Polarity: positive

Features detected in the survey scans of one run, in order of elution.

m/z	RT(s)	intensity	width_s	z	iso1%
705.419	918	5.6e1	5	-	-
698.277	918	5.1e1	9	-	-
724.483	918	4.5e1	5	-	-
263.235	918	4.4e1	5	-	-
758.421	918	4.3e1	3	-	-
768.554	918	1.4e2	11	-	-
182.960	918	5.8e1	14	-	-
611.282	919	1.7e2	9	-	-
112.016	919	1.6e2	9	-	-
680.275	919	5.9e1	3	-	-
645.268	919	5.7e1	5	-	-
767.485	919	4.3e1	3	-	-
610.275	919	1.3e2	9	-	-
585.247	920	5.8e1	9	-	-
598.485	920	5.7e1	8	-	-
674.265	920	5.4e1	3	-	-
613.273	920	4.5e1	3	-	-
753.506	920	4.4e1	4	-	-
597.491	920	1.5e2	5	-	-
740.519	920	7.3e1	14	-	-
612.287	920	7.2e1	5	-	-
503.358	920	4.2e1	4	-	-
720.420	920	4.0e1	4	-	-
808.540	921	7.2e1	8	-	-
731.466	921	6.7e1	8	-	-
615.401	921	4.8e1	5	-	-
802.465	921	1.8e2	6	1	50
754.488	921	8.4e1	5	-	-
184.988	921	4.5e1	5	-	-
401.203	921	4.5e1	3	-	-
744.456	921	4.4e1	5	-	-
815.466	922	8.9e1	6	-	-
705.406	922	8.5e1	7	-	-
505.188	922	7.9e1	10	1	37
775.397	922	5.5e1	5	-	-
744.482	922	4.8e1	8	-	-
816.493	922	4.5e1	3	-	-
673.425	922	4.3e1	5	-	-
708.459	922	4.1e1	6	-	-
794.517	922	1.1e2	5	-	-
725.351	922	9.2e1	5	-	-
727.482	922	8.3e1	6	-	-
184.984	922	4.7e1	24	-	-
759.429	923	1.3e2	7	1	58
781.509	923	1.3e2	5	-	-
679.361	923	6.2e1	4	-	-
243.881	923	5.5e1	8	-	-
767.471	923	5.3e1	5	-	-
799.465	923	1.5e2	3	-	-
709.356	923	1.1e2	5	-	-
282.273	923	6.1e1	3	-	-
640.278	923	5.7e1	6	-	-
726.494	923	5.5e1	6	-	-
450.266	923	5.1e1	13	-	-
743.487	923	5.0e1	4	-	-
529.377	923	4.2e1	6	-	-
783.571	924	2.0e2	6	-	-
828.496	924	1.3e2	3	1	50
625.444	924	8.4e1	7	-	-
770.522	924	6.7e1	4	-	-
656.282	924	6.2e1	9	-	-
810.541	924	5.4e1	4	-	-
494.326	924	4.0e1	11	-	-
822.541	924	1.2e2	7	-	-
667.283	924	6.8e1	3	-	-
817.463	924	5.5e1	6	-	-
823.533	925	6.0e1	9	-	-
229.138	925	4.3e1	7	-	-
844.480	925	4.1e1	6	-	-
783.583	925	1.6e2	3	-	-
729.450	925	8.5e1	9	-	-
243.884	925	7.7e1	14	-	-
711.376	925	5.7e1	9	-	-
638.284	925	4.6e1	7	-	-
626.445	925	4.5e1	8	-	-
715.203	925	4.1e1	6	-	-
714.476	926	1.3e2	22	1	49
669.281	926	5.1e1	5	-	-
573.483	926	4.8e1	11	-	-
799.454	926	1.7e2	3	-	-
599.421	926	1.2e2	10	-	-
672.422	926	9.8e1	38	-	-
741.489	926	7.6e1	9	-	-
282.275	926	6.1e1	7	-	-
717.393	926	5.7e1	6	-	-
762.491	926	5.4e1	5	-	-
824.531	926	4.4e1	5	-	-
761.464	927	1.1e2	5	-	-
757.419	927	6.5e1	10	-	-
792.506	927	4.4e1	6	-	-
533.366	927	4.1e1	6	-	-
839.493	927	4.1e1	22	-	-
702.454	927	4.0e1	6	-	-
581.419	927	1.6e2	8	-	-
730.470	927	6.5e1	5	-	-
726.509	927	4.8e1	8	-	-
674.437	928	1.1e2	22	-	-
712.448	928	8.6e1	22	-	-
787.481	928	7.3e1	6	-	-
806.534	928	5.3e1	4	1	69
262.251	928	4.9e1	22	-	-
710.470	929	4.2e1	5	-	-
637.263	930	5.4e1	3	-	-
177.054	930	5.3e1	28	-	-
760.516	930	5.0e1	4	-	-
861.498	930	4.2e1	5	-	-
737.449	930	4.6e1	5	-	-
184.988	930	4.1e1	4	-	-
707.456	931	1.1e2	25	-	-
740.516	931	7.2e1	7	-	-
673.420	931	4.7e1	6	-	-
791.502	931	5.3e1	8	-	-
845.491	931	4.5e1	10	-	-
689.414	932	6.3e1	6	-	-
663.367	932	6.1e1	4	-	-
721.437	932	4.0e1	5	-	-
784.558	932	1.1e2	4	-	-
634.424	932	1.0e2	3	-	-
343.223	932	5.9e1	7	-	-
708.464	932	5.5e1	3	-	-
738.488	932	5.4e1	6	-	-
736.490	932	5.3e1	4	-	-
767.463	932	5.2e1	5	-	-
685.263	933	1.2e2	9	-	-
730.454	933	6.4e1	5	-	-
667.409	933	5.2e1	5	-	-
221.156	933	5.1e1	3	-	-
382.243	933	4.1e1	4	-	-
594.276	933	1.2e2	8	-	-
790.494	933	8.9e1	13	-	-
652.259	933	6.7e1	10	-	-
743.500	933	5.0e1	3	-	-
797.574	933	4.1e1	5	-	-
317.207	934	2.0e2	6	1	28
474.311	934	2.0e2	5	1	41
181.121	934	2.0e2	7	1	18
451.283	934	1.5e2	7	-	-
435.286	934	1.4e2	7	1	35
665.400	934	1.2e2	8	-	-
381.239	934	8.3e1	10	-	-
724.488	934	6.5e1	6	-	-
817.491	934	5.8e1	3	-	-
839.491	934	4.4e1	5	-	-
317.211	934	1.9e2	5	1	29
589.481	934	1.9e2	29	1	47
616.415	934	1.3e2	7	-	-
574.378	934	8.8e1	5	-	-
399.254	934	6.7e1	7	-	-
575.388	934	6.3e1	4	-	-
311.254	934	6.3e1	10	-	-
585.440	934	6.2e1	7	-	-
673.425	934	6.1e1	6	-	-
335.257	934	5.8e1	17	-	-
587.451	934	5.7e1	6	-	-
282.277	934	5.4e1	11	-	-
291.192	934	5.3e1	7	-	-
333.204	934	4.4e1	3	-	-
701.412	934	4.1e1	5	-	-
383.255	935	1.9e2	7	1	32
571.469	935	1.9e2	48	1	48
649.410	935	1.5e2	7	1	51
595.471	935	1.0e2	13	-	-
467.277	935	9.1e1	8	1	34
747.452	935	8.9e1	10	-	-
574.373	935	8.1e1	6	-	-
316.202	935	7.6e1	7	-	-
631.396	935	7.6e1	5	-	-
383.330	935	6.6e1	8	-	-
686.264	935	5.7e1	12	-	-
951.566	935	5.2e1	6	1	60
315.192	935	5.2e1	7	-	-
675.244	935	5.1e1	6	-	-
643.248	935	4.5e1	6	-	-
805.529	935	3.9e1	6	-	-
789.490	935	1.4e2	20	-	-
765.464	935	1.3e2	38	-	-
597.482	935	1.3e2	12	-	-
632.400	935	8.5e1	7	-	-
519.371	935	7.4e1	5	-	-
338.273	935	6.8e1	3	-	-
763.452	935	4.6e1	5	-	-
382.248	935	4.6e1	3	-	-
647.399	935	4.1e1	4	-	-
675.440	936	5.4e1	21	-	-
788.504	936	5.3e1	6	-	-
686.431	936	4.3e1	5	-	-
725.478	936	4.0e1	7	-	-
752.491	936	8.2e1	6	-	-
757.543	936	7.5e1	6	-	-
681.406	936	5.9e1	6	-	-
738.498	936	5.1e1	5	-	-
702.455	936	5.0e1	7	-	-
721.424	936	4.9e1	8	-	-
843.460	936	4.3e1	5	-	-
963.595	936	4.1e1	5	-	-
729.449	937	1.0e2	15	-	-
784.572	937	1.0e2	13	-	-
781.471	937	9.0e1	4	-	-
391.276	937	4.7e1	3	-	-
822.555	937	1.2e2	6	-	-
